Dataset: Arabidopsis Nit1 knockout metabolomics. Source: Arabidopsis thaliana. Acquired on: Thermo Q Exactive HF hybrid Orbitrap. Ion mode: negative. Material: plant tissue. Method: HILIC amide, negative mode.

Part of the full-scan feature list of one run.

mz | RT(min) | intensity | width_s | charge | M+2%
525.121 | 8.77 | 3.3e5 | 2 | - | -
331.948 | 8.77 | 2.4e5 | 2 | - | -
112.984 | 8.77 | 4.7e5 | 6 | - | -
347.035 | 8.77 | 4.1e5 | 5 | - | -
219.098 | 8.77 | 3.6e5 | 2 | - | -
91.002 | 8.78 | 1.8e6 | 18 | - | -
115.003 | 8.81 | 1.5e6 | 2 | - | -
382.111 | 8.81 | 2.2e5 | 3 | - | -
332.084 | 8.81 | 3.4e6 | 2 | 1 | 3
267.072 | 8.81 | 1.6e6 | 4 | 1 | -
370.110 | 8.81 | 1.0e6 | 3 | 1 | -
269.088 | 8.81 | 5.9e5 | 2 | 1 | -
326.132 | 8.81 | 4.6e5 | 4 | - | -
377.086 | 8.81 | 4.3e5 | 4 | - | -
250.018 | 8.81 | 2.8e5 | 8 | - | -
403.110 | 8.81 | 2.2e5 | 3 | - | -
242.052 | 8.81 | 2.2e5 | 2 | - | -
119.034 | 8.81 | 2.1e5 | 3 | - | -
146.965 | 8.82 | 3.6e6 | 8 | - | -
149.045 | 8.82 | 3.5e6 | 3 | 1 | -
217.991 | 8.82 | 2.0e6 | 10 | 1 | -
163.060 | 8.82 | 1.6e6 | 3 | 1 | -
131.045 | 8.82 | 1.3e6 | 4 | 1 | -
145.061 | 8.82 | 1.2e6 | 4 | - | -
129.018 | 8.82 | 9.2e5 | 2 | 1 | -
104.034 | 8.82 | 8.7e5 | 3 | - | -
112.984 | 8.82 | 7.0e5 | 3 | - | -
341.109 | 8.82 | 6.5e5 | 3 | 1 | -
105.018 | 8.82 | 4.1e5 | 3 | - | -
133.049 | 8.82 | 4.0e5 | 3 | - | -
228.036 | 8.82 | 4.0e5 | 3 | - | -
196.009 | 8.82 | 3.6e5 | 4 | - | -
448.224 | 8.82 | 3.4e5 | 4 | - | -
353.120 | 8.82 | 3.0e5 | 2 | - | -
358.158 | 8.82 | 2.7e5 | 3 | - | -
289.018 | 8.82 | 2.4e5 | 10 | - | -
128.958 | 8.82 | 2.4e5 | 10 | - | -
480.093 | 8.83 | 6.3e5 | 2 | 1 | -
366.127 | 8.83 | 2.5e5 | 2 | - | -
112.984 | 8.85 | 6.0e5 | 6 | - | -
579.178 | 8.85 | 2.5e5 | 4 | 1 | -
129.975 | 8.85 | 2.2e5 | 4 | - | -
507.157 | 8.85 | 2.8e5 | 3 | 1 | -
475.131 | 8.86 | 1.1e6 | 3 | 1 | -
254.015 | 8.86 | 4.9e5 | 4 | - | -
288.120 | 8.88 | 2.9e5 | 3 | 1 | -
322.039 | 8.88 | 2.1e5 | 10 | - | -
145.061 | 8.89 | 3.9e5 | 2 | - | -
227.937 | 8.89 | 2.1e5 | 7 | - | -
171.006 | 8.89 | 9.1e5 | 4 | 1 | -
317.055 | 8.90 | 2.9e6 | 3 | 1 | 4
133.007 | 8.90 | 3.7e5 | 8 | - | -
133.041 | 8.90 | 3.5e5 | 3 | - | -
248.922 | 8.90 | 2.3e5 | 11 | - | -
406.121 | 8.91 | 1.0e6 | 3 | 1 | -
343.125 | 8.91 | 2.3e5 | 3 | 1 | -
299.100 | 8.94 | 1.1e6 | 2 | 1 | -
346.056 | 8.94 | 9.8e5 | 4 | 1 | -
480.093 | 8.94 | 9.1e5 | 2 | 1 | -
132.984 | 8.94 | 3.5e5 | 5 | - | -
104.034 | 8.96 | 3.1e5 | 7 | - | -
118.050 | 8.96 | 2.6e5 | 9 | - | -
217.083 | 8.97 | 8.6e5 | 3 | 1 | -
133.042 | 8.97 | 3.7e5 | 4 | - | -
231.931 | 8.97 | 1.1e6 | 14 | - | -
89.023 | 8.97 | 5.6e5 | 7 | - | -
187.941 | 8.97 | 3.7e5 | 9 | - | -
221.066 | 8.97 | 2.9e5 | 3 | 1 | -
115.002 | 8.98 | 3.5e6 | 16 | - | -
128.034 | 8.98 | 2.6e6 | 8 | - | -
134.016 | 8.98 | 2.3e6 | 12 | - | -
613.161 | 8.98 | 1.6e6 | 3 | 1 | 9
267.072 | 8.98 | 1.5e6 | 5 | 1 | -
635.143 | 8.98 | 9.2e5 | 3 | 1 | 8
328.059 | 8.98 | 7.0e5 | 5 | 1 | 27
76.519 | 8.98 | 5.8e5 | 3 | - | -
133.007 | 8.98 | 4.0e5 | 6 | - | -
132.986 | 8.98 | 3.8e5 | 3 | - | -
76.520 | 8.98 | 3.0e5 | 3 | - | -
272.089 | 8.98 | 2.8e5 | 3 | - | -
544.146 | 8.98 | 2.1e5 | 4 | 1 | -
91.002 | 8.99 | 1.8e6 | 5 | - | -
249.055 | 9.00 | 8.3e5 | 3 | 1 | -
112.984 | 9.00 | 4.8e5 | 6 | - | -
391.055 | 9.00 | 3.2e5 | 6 | - | -
146.965 | 9.01 | 7.8e5 | 2 | - | -
101.023 | 9.01 | 6.5e5 | 7 | - | -
404.105 | 9.02 | 1.1e6 | 2 | 1 | -
630.113 | 9.02 | 2.6e5 | 2 | 1 | -
323.029 | 9.03 | 1.9e6 | 5 | 1 | 2
113.034 | 9.04 | 5.1e5 | 2 | - | -
549.163 | 9.04 | 3.5e5 | 3 | 1 | -
485.164 | 9.05 | 2.5e6 | 2 | 1 | 4
224.067 | 9.05 | 9.4e5 | 3 | 1 | -
101.023 | 9.05 | 6.3e5 | 4 | - | -
566.115 | 9.05 | 4.7e5 | 3 | 1 | -
60.519 | 9.05 | 2.3e5 | 3 | - | -
243.075 | 9.05 | 2.0e5 | 3 | - | -
113.034 | 9.06 | 6.7e5 | 2 | - | -
507.146 | 9.06 | 6.4e5 | 2 | 1 | -
264.060 | 9.06 | 6.1e5 | 4 | 1 | -
480.147 | 9.06 | 4.5e5 | 3 | 1 | -
340.055 | 9.06 | 2.2e5 | 4 | - | -
276.073 | 9.07 | 6.1e5 | 3 | 1 | -
327.056 | 9.07 | 5.1e5 | 4 | - | -
87.007 | 9.07 | 3.8e5 | 3 | - | -
146.045 | 9.08 | 7.7e5 | 6 | - | -
133.008 | 9.08 | 3.1e5 | 4 | - | -
146.965 | 9.09 | 1.1e6 | 3 | - | -
217.991 | 9.09 | 7.8e5 | 3 | 1 | -
88.039 | 9.10 | 8.1e5 | 2 | - | -
220.026 | 9.11 | 2.3e5 | 2 | - | -
168.980 | 9.12 | 2.3e6 | 4 | 1 | 6
217.007 | 9.12 | 1.2e6 | 13 | - | -
91.058 | 9.12 | 9.8e5 | 1 | - | -
177.040 | 9.12 | 7.3e5 | 5 | - | -
319.031 | 9.12 | 2.7e5 | 4 | - | -
75.007 | 9.12 | 2.4e5 | 12 | - | -
433.120 | 9.12 | 2.3e5 | 2 | - | -
221.030 | 9.12 | 2.2e5 | 6 | - | -
207.051 | 9.12 | 3.1e6 | 5 | 1 | 6
147.029 | 9.12 | 2.0e6 | 8 | 1 | -
91.002 | 9.12 | 1.7e6 | 5 | - | -
87.007 | 9.12 | 1.2e6 | 4 | - | -
239.077 | 9.12 | 1.2e6 | 4 | 1 | -
193.035 | 9.12 | 1.2e6 | 5 | 1 | 16
225.004 | 9.12 | 1.1e6 | 10 | - | -
129.018 | 9.12 | 9.2e5 | 4 | - | -
251.041 | 9.12 | 8.5e5 | 8 | 1 | -
100.932 | 9.12 | 4.0e5 | 7 | - | -
163.024 | 9.12 | 4.0e5 | 13 | - | -
250.093 | 9.12 | 3.6e5 | 3 | - | -
364.082 | 9.12 | 3.0e5 | 2 | - | -
117.015 | 9.12 | 2.9e5 | 4 | - | -
235.046 | 9.12 | 2.7e5 | 3 | - | -
272.958 | 9.12 | 2.7e5 | 8 | - | -
229.012 | 9.12 | 2.7e5 | 4 | - | -
335.026 | 9.12 | 2.6e5 | 4 | - | -
234.025 | 9.12 | 2.5e5 | 3 | - | -
105.018 | 9.12 | 2.2e5 | 9 | - | -
308.992 | 9.12 | 2.2e5 | 4 | - | -
303.024 | 9.13 | 5.7e5 | 4 | - | -
268.086 | 9.13 | 5.5e5 | 3 | - | -
231.955 | 9.13 | 3.6e5 | 4 | - | -
353.036 | 9.13 | 2.4e5 | 5 | - | -
241.047 | 9.13 | 2.4e5 | 5 | - | -
91.058 | 9.14 | 1.7e6 | 3 | - | -
114.018 | 9.14 | 1.6e6 | 4 | - | -
134.042 | 9.14 | 1.5e6 | 3 | - | -
71.012 | 9.14 | 9.9e5 | 5 | - | -
290.069 | 9.14 | 7.7e5 | 4 | - | -
101.023 | 9.14 | 7.6e5 | 7 | - | -
175.024 | 9.14 | 7.3e5 | 10 | - | -
89.023 | 9.14 | 5.6e5 | 11 | - | -
197.055 | 9.14 | 4.9e5 | 12 | - | -
118.050 | 9.14 | 3.9e5 | 16 | - | -
325.057 | 9.14 | 3.7e5 | 4 | - | -
173.008 | 9.14 | 3.6e5 | 5 | - | -
274.105 | 9.14 | 3.4e5 | 3 | - | -
131.613 | 9.14 | 3.2e5 | 2 | - | -
353.018 | 9.14 | 2.7e5 | 3 | - | -
438.020 | 9.14 | 2.7e5 | 4 | - | -
474.147 | 9.14 | 2.3e5 | 3 | - | -
130.195 | 9.14 | 2.2e5 | 4 | - | -
233.030 | 9.14 | 2.2e5 | 8 | - | -
287.050 | 9.15 | 3.5e6 | 4 | 1 | -
233.150 | 9.15 | 1.0e6 | 3 | 1 | -
314.038 | 9.15 | 3.5e5 | 3 | - | -
453.220 | 9.15 | 3.1e5 | 2 | - | -
143.975 | 9.15 | 2.2e5 | 4 | - | -
209.030 | 9.15 | 6.8e5 | 9 | - | -
111.008 | 9.15 | 4.5e5 | 5 | - | -
305.045 | 9.16 | 1.6e6 | 9 | - | -
307.115 | 9.16 | 1.2e6 | 3 | 1 | -
96.968 | 9.16 | 8.9e5 | 4 | - | -
251.989 | 9.16 | 5.3e5 | 4 | - | -
230.007 | 9.16 | 5.0e5 | 4 | - | -
192.023 | 9.16 | 4.8e5 | 5 | - | -
275.041 | 9.16 | 3.4e5 | 6 | - | -
261.073 | 9.16 | 2.8e5 | 4 | - | -
190.035 | 9.16 | 2.5e5 | 5 | - | -
262.057 | 9.17 | 1.1e6 | 3 | 1 | -
548.184 | 9.18 | 1.9e6 | 3 | 1 | -
297.083 | 9.18 | 5.1e5 | 3 | 1 | -
189.051 | 9.18 | 3.3e5 | 3 | - | -
461.152 | 9.19 | 1.9e6 | 3 | 1 | 5
478.142 | 9.19 | 1.4e6 | 3 | 1 | -
513.123 | 9.19 | 7.6e5 | 2 | 1 | -
415.146 | 9.19 | 3.9e5 | 2 | - | -
275.089 | 9.19 | 2.3e5 | 2 | - | -
254.070 | 9.20 | 7.2e5 | 3 | - | -
152.001 | 9.20 | 3.3e5 | 3 | - | -
499.131 | 9.20 | 3.1e5 | 3 | - | -
88.039 | 9.21 | 2.7e6 | 6 | - | -
133.016 | 9.21 | 6.7e5 | 3 | - | -
274.105 | 9.21 | 5.9e5 | 3 | - | -
182.012 | 9.22 | 3.5e6 | 2 | 1 | 5
236.023 | 9.22 | 3.2e6 | 3 | 1 | 4
207.014 | 9.22 | 1.5e6 | 6 | 1 | 3
101.023 | 9.22 | 6.8e5 | 4 | - | -
